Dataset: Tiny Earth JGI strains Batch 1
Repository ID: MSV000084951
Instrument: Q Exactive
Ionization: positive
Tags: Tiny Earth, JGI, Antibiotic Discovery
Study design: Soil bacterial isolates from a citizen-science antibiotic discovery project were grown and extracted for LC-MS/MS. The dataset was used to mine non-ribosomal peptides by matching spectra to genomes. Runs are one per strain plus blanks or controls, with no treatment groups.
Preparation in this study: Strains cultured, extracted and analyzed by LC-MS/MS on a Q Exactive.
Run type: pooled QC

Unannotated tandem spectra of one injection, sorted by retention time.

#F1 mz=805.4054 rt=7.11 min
{(70.0670, 100),(72.0827, 8),(84.0828, 8),(86.0984, 12),(110.0735, 6),(120.0831, 10),(129.1046, 8),(136.0781, 21),(183.1525, 6),(197.1319, 5),(203.1062, 6),(217.1373, 7),(226.1224, 7),(227.1066, 5),(229.1586, 6),(244.1696, 6),(245.1174, 17),(344.1871, 5)}

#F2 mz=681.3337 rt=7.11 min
{(70.0670, 100),(71.0703, 4),(72.0826, 8),(84.0463, 3),(84.0827, 7),(86.0984, 14),(110.0735, 6),(120.0830, 11),(129.1046, 7),(136.0781, 11),(183.1524, 5),(203.1061, 5),(217.1220, 3),(217.1372, 7),(226.1223, 3),(229.1584, 5),(244.1330, 4),(245.1172, 22)}

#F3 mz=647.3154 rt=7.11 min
{(70.0669, 100),(71.0703, 5),(72.0826, 8),(84.0827, 7),(86.0983, 16),(110.0734, 24),(116.0727, 8),(120.0829, 9),(129.1045, 7),(136.0780, 10),(183.1522, 14),(203.1059, 5),(211.1475, 11),(217.1370, 7),(223.1588, 9),(229.1582, 6),(245.1171, 22),(251.1541, 9)}

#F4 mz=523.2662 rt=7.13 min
{(70.0668, 100),(72.0824, 10),(84.0825, 9),(86.0982, 21),(110.0732, 38),(116.0725, 8),(120.0827, 10),(129.1043, 8),(136.0777, 11),(178.1365, 5),(183.1519, 11),(203.1056, 6),(211.1472, 9),(217.1368, 5),(223.1584, 13),(229.1579, 17),(245.1167, 16),(251.1536, 14)}

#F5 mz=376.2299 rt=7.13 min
{(70.0668, 100),(71.0702, 4),(72.0824, 16),(84.0826, 8),(86.0982, 27),(110.0732, 20),(116.0726, 15),(120.0827, 11),(129.1043, 8),(136.0777, 8),(183.1520, 8),(203.1057, 8),(211.1472, 9),(217.1367, 4),(223.1585, 9),(229.1579, 28),(245.1165, 11),(251.1536, 15)}

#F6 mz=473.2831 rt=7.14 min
{(70.0669, 100),(71.0702, 4),(72.0825, 12),(84.0826, 9),(86.0982, 25),(110.0733, 28),(116.0726, 11),(120.0828, 11),(129.1043, 9),(136.0778, 10),(183.1520, 10),(203.1057, 6),(211.1473, 10),(217.1367, 5),(223.1586, 10),(229.1579, 19),(245.1167, 13),(251.1537, 13)}

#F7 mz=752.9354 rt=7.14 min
{(70.0670, 100),(71.0703, 5),(72.0826, 7),(84.0827, 6),(86.0984, 11),(110.0735, 6),(120.0831, 9),(129.1046, 5),(136.0780, 10),(183.1524, 5),(197.1318, 4),(203.1061, 6),(217.1372, 8),(226.1222, 4),(229.1584, 6),(245.1173, 25),(245.1320, 3),(246.1205, 3)}

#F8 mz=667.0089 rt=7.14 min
{(70.0670, 100),(71.0703, 4),(72.0826, 8),(84.0827, 8),(86.0984, 15),(110.0734, 7),(120.0830, 9),(129.1046, 8),(136.0780, 17),(183.1524, 6),(203.1061, 12),(211.1476, 4),(217.1371, 9),(226.1223, 4),(229.1584, 7),(244.1329, 4),(245.1173, 27),(245.1319, 4)}

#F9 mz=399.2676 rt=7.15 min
{(70.0669, 100),(71.0703, 4),(72.0826, 15),(84.0463, 4),(84.0827, 8),(86.0983, 27),(110.0734, 22),(116.0727, 13),(120.0829, 9),(129.1045, 8),(136.0779, 7),(183.1522, 6),(203.1058, 5),(211.1474, 7),(223.1587, 7),(229.1581, 21),(245.1167, 7),(251.1539, 11)}

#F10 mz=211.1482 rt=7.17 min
{(70.0668, 100),(71.0701, 5),(72.0824, 10),(86.0982, 19),(98.0619, 7),(98.9772, 5),(110.0732, 11),(116.0725, 37),(118.0882, 2),(120.0827, 49),(121.0860, 4),(129.1042, 2),(130.0671, 4),(143.1200, 2),(154.0759, 4),(183.1519, 2),(203.1055, 2),(211.1471, 5)}

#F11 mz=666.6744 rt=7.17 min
{(70.0670, 100),(71.0703, 4),(72.0826, 9),(84.0463, 4),(84.0827, 8),(86.0984, 14),(110.0734, 7),(115.0888, 3),(120.0830, 8),(129.1046, 7),(136.0780, 11),(183.1524, 5),(203.1060, 8),(217.1371, 7),(226.1222, 3),(229.1584, 5),(244.1329, 4),(245.1172, 19)}

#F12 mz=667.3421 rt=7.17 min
{(70.0670, 100),(71.0703, 4),(72.0826, 8),(84.0827, 8),(86.0984, 14),(110.0735, 8),(120.0830, 9),(129.1046, 8),(136.0780, 13),(183.1524, 6),(203.1061, 10),(211.1476, 3),(217.1371, 9),(226.1223, 4),(229.1584, 7),(244.1330, 5),(245.1173, 24),(245.1320, 4)}

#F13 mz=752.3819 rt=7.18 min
{(70.0670, 100),(71.0703, 4),(72.0826, 7),(84.0827, 6),(86.0984, 11),(110.0734, 5),(120.0830, 8),(129.1046, 5),(136.0780, 10),(183.1524, 4),(197.1318, 4),(203.1061, 9),(217.1371, 9),(226.1222, 4),(229.1584, 6),(245.1173, 26),(245.1320, 4),(411.1936, 4)}

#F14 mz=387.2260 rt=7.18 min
{(70.0669, 100),(71.0702, 4),(72.0825, 16),(84.0463, 4),(84.0827, 8),(86.0983, 28),(110.0733, 16),(116.0727, 14),(120.0829, 9),(129.1044, 8),(136.0779, 6),(183.1522, 8),(211.1474, 8),(223.1587, 5),(229.1581, 24),(230.1169, 4),(245.1168, 9),(251.1539, 9)}

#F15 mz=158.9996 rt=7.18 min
{(70.0668, 100),(71.0701, 4),(72.0824, 10),(86.0981, 18),(98.0618, 5),(98.9771, 55),(101.0101, 3),(110.0731, 10),(116.0725, 51),(116.9878, 14),(118.0670, 7),(118.0881, 3),(120.0826, 56),(121.0859, 5),(130.0670, 4),(143.1199, 3),(146.0621, 3),(158.9987, 3)}

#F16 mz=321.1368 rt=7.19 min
{(70.0668, 100),(72.0825, 18),(84.0826, 6),(86.0982, 29),(110.0732, 14),(116.0726, 25),(120.0828, 10),(129.1043, 8),(130.0672, 8),(136.0778, 5),(183.1520, 7),(211.1472, 8),(223.1585, 5),(229.1579, 39),(230.1168, 5),(244.1325, 5),(245.1166, 9),(251.1537, 12)}

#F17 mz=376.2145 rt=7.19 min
{(70.0668, 100),(72.0825, 17),(84.0826, 8),(86.0982, 27),(110.0732, 16),(116.0726, 16),(120.0828, 10),(129.1043, 9),(136.0778, 6),(183.1520, 7),(203.1057, 5),(211.1472, 8),(217.1367, 5),(223.1586, 6),(229.1579, 31),(244.1326, 5),(245.1167, 11),(251.1537, 11)}

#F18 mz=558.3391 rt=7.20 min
{(70.0668, 100),(71.0702, 4),(72.0825, 10),(84.0826, 8),(86.0982, 18),(110.0732, 13),(116.0726, 8),(120.0828, 9),(127.0887, 4),(129.1043, 8),(136.0778, 10),(155.0838, 5),(183.1520, 9),(203.1057, 6),(211.1472, 7),(217.1368, 5),(229.1579, 19),(245.1166, 14)}

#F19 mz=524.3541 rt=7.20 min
{(70.0669, 100),(71.0702, 4),(72.0825, 11),(84.0826, 8),(86.0983, 19),(110.0733, 27),(116.0727, 9),(120.0829, 9),(129.1044, 8),(136.0779, 9),(183.1521, 8),(203.1058, 4),(211.1474, 5),(217.1369, 5),(223.1587, 7),(229.1581, 15),(245.1168, 12),(251.1539, 7)}

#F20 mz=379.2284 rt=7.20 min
{(70.0669, 100),(71.0702, 4),(72.0825, 16),(84.0463, 4),(84.0827, 8),(86.0983, 27),(110.0733, 15),(116.0727, 14),(120.0829, 8),(129.1044, 7),(136.0779, 5),(183.1521, 6),(211.1473, 5),(217.1368, 3),(223.1587, 4),(229.1580, 22),(245.1166, 8),(251.1538, 7)}

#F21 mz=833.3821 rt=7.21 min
{(70.0670, 100),(72.0827, 7),(84.0828, 7),(86.0984, 13),(110.0735, 7),(120.0831, 7),(129.1046, 8),(136.0781, 18),(183.1525, 7),(197.1320, 10),(203.1062, 22),(217.1373, 8),(225.1272, 6),(226.1223, 7),(244.1333, 7),(244.1696, 6),(344.1872, 6),(411.1941, 12)}

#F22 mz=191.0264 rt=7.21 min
{(70.0668, 100),(71.0701, 4),(72.0824, 7),(86.0982, 12),(98.0619, 7),(98.9772, 15),(110.0732, 6),(116.0726, 22),(116.9879, 2),(120.0827, 52),(121.0861, 5),(130.0671, 4),(154.0759, 3)}

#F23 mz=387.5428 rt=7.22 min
{(70.0668, 100),(72.0824, 16),(84.0826, 8),(86.0982, 28),(110.0732, 16),(116.0726, 16),(120.0828, 10),(129.1043, 9),(136.0777, 6),(183.1520, 9),(211.1472, 10),(217.1367, 5),(223.1585, 6),(229.1579, 38),(230.1168, 6),(244.1325, 6),(245.1167, 12),(251.1536, 10)}

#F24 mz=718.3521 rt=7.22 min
{(70.0669, 100),(71.0703, 5),(72.0826, 8),(84.0827, 6),(86.0984, 13),(110.0734, 7),(120.0830, 8),(129.1045, 6),(136.0780, 10),(183.1523, 5),(197.1317, 5),(203.1060, 12),(217.1371, 9),(226.1221, 4),(229.1583, 7),(244.1329, 6),(245.1172, 24),(411.1934, 4)}

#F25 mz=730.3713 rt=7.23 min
{(70.0669, 100),(71.0703, 4),(72.0826, 8),(84.0827, 6),(86.0984, 12),(110.0734, 6),(120.0830, 7),(129.1045, 6),(136.0780, 9),(183.1523, 4),(197.1318, 4),(203.1060, 8),(217.1371, 8),(229.1583, 5),(230.1171, 3),(244.1328, 5),(245.1172, 23),(245.1320, 3)}

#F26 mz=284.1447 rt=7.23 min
{(70.0668, 100),(71.0701, 5),(72.0824, 7),(86.0982, 10),(98.0619, 16),(110.0732, 5),(116.0726, 10),(120.0827, 64),(121.0860, 7),(129.1042, 3),(130.0671, 10),(154.0759, 13),(172.1146, 3),(217.1366, 6),(229.1578, 18),(245.1315, 26),(246.1351, 6),(251.1535, 3)}

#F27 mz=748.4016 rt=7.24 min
{(70.0669, 100),(71.0703, 4),(72.0826, 8),(84.0827, 6),(86.0984, 11),(110.0734, 7),(120.0830, 8),(129.1045, 6),(136.0780, 11),(183.1523, 4),(197.1318, 5),(203.1060, 13),(217.1371, 9),(226.1221, 4),(229.1583, 7),(244.1329, 5),(245.1172, 24),(411.1935, 5)}

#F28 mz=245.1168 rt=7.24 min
{(70.0671, 100),(71.0704, 4),(72.0827, 5),(86.0985, 9),(98.0622, 16),(110.0736, 5),(116.0730, 13),(120.0832, 84),(121.0865, 7),(129.1047, 2),(130.0676, 10),(154.0765, 13),(172.1152, 4),(211.1479, 3),(217.1375, 13),(229.1587, 26),(230.1176, 3),(230.1624, 3)}

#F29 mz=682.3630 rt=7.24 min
{(70.0669, 100),(71.0702, 4),(72.0826, 8),(84.0827, 7),(86.0983, 14),(110.0733, 7),(120.0829, 8),(129.1045, 8),(136.0779, 9),(183.1522, 6),(203.1059, 10),(217.1370, 11),(226.1221, 4),(229.1582, 8),(230.1170, 4),(244.1328, 7),(245.1172, 31),(245.1319, 5)}

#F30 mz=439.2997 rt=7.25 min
{(70.0669, 100),(72.0826, 12),(84.0827, 8),(86.0983, 25),(110.0734, 16),(116.0727, 12),(120.0829, 9),(129.1045, 10),(136.0780, 7),(183.1522, 12),(203.1059, 5),(211.1475, 11),(217.1370, 6),(229.1583, 45),(230.1171, 6),(244.1328, 6),(245.1169, 13),(251.1541, 7)}
